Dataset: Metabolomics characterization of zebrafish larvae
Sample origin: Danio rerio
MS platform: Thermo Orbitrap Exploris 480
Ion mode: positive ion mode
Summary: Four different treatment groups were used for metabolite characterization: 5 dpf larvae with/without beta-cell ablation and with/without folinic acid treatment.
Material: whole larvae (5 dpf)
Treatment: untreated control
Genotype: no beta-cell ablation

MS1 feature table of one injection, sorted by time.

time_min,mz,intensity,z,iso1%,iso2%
6.49,274.055,1.3e5,-,-,-
6.49,404.145,1.3e5,-,-,-
6.49,234.062,1.3e5,-,-,-
6.49,186.058,1.2e5,-,-,-
6.49,206.067,9.7e4,-,-,-
6.49,228.123,8.1e4,-,-,-
6.49,675.371,7.9e4,-,-,-
6.50,296.087,6.9e5,1,4,-
6.50,283.110,2.6e5,-,-,-
6.50,145.047,1.2e5,-,-,-
6.50,273.102,8.5e4,-,-,-
6.51,302.150,7.5e5,1,18,-
6.51,244.108,7.2e5,1,15,-
6.51,189.087,6.1e5,1,7,-
6.51,348.104,4.9e5,1,19,-
6.51,198.105,3.6e5,-,-,-
6.51,278.094,3.3e5,-,-,-
6.51,210.103,1.1e5,-,-,-
6.51,187.108,1.1e5,-,-,-
6.51,268.089,9.1e4,-,-,-
6.52,220.087,3.8e5,-,-,-
6.52,300.116,1.1e5,-,-,-
6.52,303.228,7.9e4,-,-,-
6.54,149.628,1.3e5,-,-,-
6.54,442.120,1.2e5,-,-,-
6.54,129.066,1.2e5,-,-,-
6.54,425.154,1.1e5,-,-,-
6.55,314.161,4.3e5,1,19,-
6.55,447.136,1.3e5,-,-,-
6.55,420.138,1.3e5,-,-,-
6.55,298.249,1.1e5,-,-,-
6.55,192.159,8.2e4,-,-,-
6.56,153.054,6.1e5,1,7,-
6.56,210.110,2.2e5,-,-,-
6.56,186.112,2.1e5,-,-,-
6.56,244.129,2.1e5,-,-,-
6.56,227.043,1.0e5,-,-,-
6.56,294.145,9.4e4,-,-,-
6.56,341.062,8.5e4,-,-,-
6.57,162.059,4.6e5,-,-,-
6.57,168.052,3.9e5,-,-,-
6.57,265.075,2.5e5,-,-,-
6.57,273.121,2.3e5,-,-,-
6.57,197.115,2.2e5,-,-,-
6.57,163.109,1.8e5,-,-,-
6.57,177.123,1.7e5,-,-,-
6.57,268.129,1.2e5,-,-,-
6.57,153.041,1.2e5,-,-,-
6.57,300.181,9.4e4,-,-,-
6.58,246.145,2.1e5,-,-,-
6.58,295.103,8.1e4,-,-,-
6.58,175.036,7.8e4,-,-,-
6.59,387.112,3.6e5,1,21,-
6.59,219.134,2.5e5,-,-,-
6.59,760.223,1.7e5,-,-,-
6.59,655.182,1.6e5,1,21,-
6.59,279.180,1.4e5,-,-,-
6.59,262.130,8.8e4,-,-,-
6.59,210.062,8.4e4,-,-,-
6.60,82.053,3.6e5,-,-,-
6.60,283.129,1.1e5,-,-,-
6.60,394.197,1.0e5,-,-,-
6.60,506.207,8.9e4,-,-,-
6.60,258.108,8.8e4,-,-,-
6.62,357.177,3.0e5,1,15,-
6.62,526.153,1.1e5,-,-,-
6.62,192.138,8.4e4,-,-,-
6.63,244.154,3.8e5,1,17,-
6.63,218.081,1.4e5,-,-,-
6.64,356.147,5.3e5,1,22,-
6.64,345.102,3.7e5,1,19,-
6.64,154.138,3.6e5,-,-,-
6.64,202.034,3.4e5,-,-,-
6.64,289.176,1.2e5,-,-,-
6.64,343.086,9.9e4,-,-,-
6.65,526.176,3.1e5,1,40,-
6.65,235.108,2.6e5,-,-,-
6.65,411.125,2.6e5,1,16,-
6.65,194.118,2.2e5,-,-,-
6.66,282.156,7.6e5,1,10,-
6.66,402.130,7.3e5,1,16,-
6.66,213.187,2.8e5,-,-,-
6.66,175.086,1.3e5,-,-,-
6.66,287.088,1.2e5,1,30,-
6.66,189.068,8.9e4,-,-,-
6.66,320.084,8.2e4,-,-,-
6.67,346.155,8.1e4,-,-,-
6.67,174.112,7.9e4,-,-,-
6.68,157.076,5.0e5,1,9,-
6.68,158.084,3.6e5,-,-,-
6.68,296.149,2.4e5,-,-,-
6.68,314.208,1.9e5,-,-,-
6.68,144.081,1.5e5,-,-,-
6.68,160.076,1.1e5,-,-,-
6.68,130.065,1.1e5,-,-,-
6.68,227.079,7.8e4,-,-,-
6.69,146.060,4.5e5,-,-,-
6.69,156.040,3.0e5,-,-,-
6.69,160.037,2.8e5,-,-,-
6.69,170.060,2.1e5,-,-,-
6.69,206.094,2.0e5,-,-,-
6.69,89.107,1.9e5,-,-,-
6.69,219.076,1.7e5,-,-,-
6.69,218.128,1.5e5,-,-,-
6.69,228.098,1.1e5,-,-,-
6.69,176.011,1.1e5,-,-,-
6.69,409.186,1.1e5,-,-,-
6.69,308.146,9.4e4,-,-,-
6.69,143.073,8.3e4,-,-,-
6.69,365.128,7.8e4,-,-,-
6.69,189.068,7.7e4,-,-,-
6.71,220.083,5.8e5,1,10,-
6.71,497.163,5.7e5,1,27,-
6.71,239.090,3.9e5,-,-,-
6.71,307.144,2.7e5,-,-,-
6.71,346.055,2.6e5,-,-,-
6.71,475.180,2.2e5,1,26,-
6.71,221.092,2.0e5,-,-,-
6.71,167.083,1.9e5,-,-,-
6.71,95.115,1.7e5,-,-,-
6.71,359.125,1.7e5,1,24,-
6.71,198.062,1.6e5,-,-,-
6.71,403.173,1.4e5,-,-,-
6.71,194.067,1.1e5,-,-,-
6.71,261.072,1.0e5,-,-,-
6.71,200.105,1.0e5,-,-,-
6.71,282.057,8.4e4,-,-,-
6.71,330.060,8.4e4,-,-,-
6.72,178.134,6.6e5,1,10,30
6.72,176.113,5.3e5,-,-,-
6.72,149.060,4.1e5,1,13,-
6.72,131.049,2.1e5,-,-,-
6.72,200.197,1.7e5,-,-,-
6.72,716.206,1.6e5,-,-,-
6.72,408.180,1.3e5,-,-,-
6.72,430.162,1.3e5,-,-,-
6.72,228.130,1.3e5,-,-,-
6.72,255.097,9.2e4,-,-,-
6.72,243.053,8.4e4,-,-,-
6.72,388.135,8.3e4,-,-,-
6.72,175.110,7.9e4,-,-,-
6.73,262.119,1.7e5,-,-,-
6.73,274.176,1.1e5,-,-,-
6.73,107.049,9.2e4,-,-,-
6.73,715.204,7.9e4,-,-,-
6.74,248.077,1.1e5,-,-,-
6.74,301.096,9.4e4,-,-,-
6.74,130.065,8.9e4,-,-,-
6.75,166.077,6.3e5,-,-,-
6.75,168.090,2.1e5,-,-,-
6.75,103.054,1.6e5,-,-,-
6.75,167.083,1.4e5,-,-,-
6.75,190.086,1.4e5,-,-,-
6.75,166.103,1.1e5,-,-,-
6.75,441.136,1.0e5,-,-,-
6.76,519.220,7.0e5,1,24,-
6.76,224.092,3.4e5,1,11,-
6.76,379.149,1.5e5,-,-,-
6.76,239.113,1.4e5,-,-,-
6.76,166.101,1.2e5,-,-,-
6.76,196.047,7.7e4,-,-,-
6.77,166.079,4.9e5,-,-,-
6.77,112.051,3.8e5,-,-,-
6.77,72.081,2.3e5,-,-,-
6.77,77.091,1.7e5,-,-,-
6.77,541.202,1.5e5,1,41,-
6.77,122.081,1.1e5,-,-,-
6.77,210.050,1.0e5,-,-,-
6.77,274.055,9.9e4,-,-,-
6.77,294.070,9.1e4,-,-,-
6.78,136.087,7.1e5,1,12,-
6.78,256.114,6.0e5,1,6,-
6.78,132.107,3.4e5,-,-,-
6.78,278.096,2.3e5,-,-,-
6.78,95.115,2.0e5,-,-,-
6.78,282.049,1.6e5,-,-,-
6.78,119.055,1.3e5,-,-,-
6.78,255.111,1.1e5,-,-,-
6.80,256.090,7.0e5,1,20,-
6.80,266.075,3.9e5,1,9,-
6.80,204.044,3.7e5,-,-,-
6.80,259.086,2.8e5,-,-,-
6.80,175.119,2.3e5,-,-,-
6.80,276.181,2.0e5,-,-,-
6.80,450.245,1.0e5,-,-,-
6.80,182.081,9.7e4,-,-,-
6.80,176.139,8.1e4,-,-,-
6.80,292.166,8.0e4,-,-,-
6.80,335.128,7.8e4,-,-,-
6.81,330.202,3.6e5,1,20,-
6.81,255.119,2.5e5,1,15,14
6.81,133.099,2.4e5,-,-,-
6.81,272.099,1.9e5,-,-,-
6.81,405.123,1.2e5,-,-,-
6.81,296.124,1.1e5,-,-,-
6.81,345.187,9.2e4,-,-,-
6.81,352.185,8.7e4,-,-,-
6.81,326.193,8.4e4,-,-,-
6.82,139.119,6.2e5,-,-,-
6.82,257.075,5.1e5,1,8,-
